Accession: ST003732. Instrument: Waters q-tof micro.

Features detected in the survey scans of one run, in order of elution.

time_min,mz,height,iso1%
3.94,589.520,5.0e3,39
3.94,748.536,1.9e3,-
3.94,823.594,1.7e3,-
3.94,874.565,1.5e3,-
3.94,866.573,1.4e3,-
3.94,743.556,1.4e3,-
3.94,715.571,1.1e4,-
3.94,611.540,5.1e3,-
3.94,760.503,3.3e3,-
3.94,831.693,1.4e3,74
3.94,662.510,1.4e3,44
3.95,816.560,9.9e3,46
3.95,1199.777,9.8e3,-
3.95,693.536,2.1e3,-
3.95,597.488,2.0e3,-
3.95,803.608,1.4e3,-
3.95,761.503,1.3e3,-
3.96,834.525,3.6e3,39
3.96,786.510,3.2e3,-
3.96,824.527,1.8e3,-
3.96,783.498,1.8e3,76
3.96,750.561,1.4e3,-
3.96,823.517,1.4e3,-
3.96,776.559,5.7e3,44
3.96,836.537,2.5e3,-
3.96,872.570,1.7e3,-
3.96,727.569,1.4e3,-
3.96,743.572,1.3e3,-
3.96,725.557,6.6e3,-
3.96,623.504,2.9e3,-
3.96,830.687,2.9e3,-
3.96,762.535,2.8e3,-
3.97,734.569,6.3e3,44
3.97,835.540,2.2e3,-
3.97,787.514,1.9e3,-
3.97,849.551,1.9e3,-
3.97,688.549,1.3e3,-
3.97,728.521,4.4e3,-
3.97,788.539,3.6e3,-
3.97,782.496,3.2e3,-
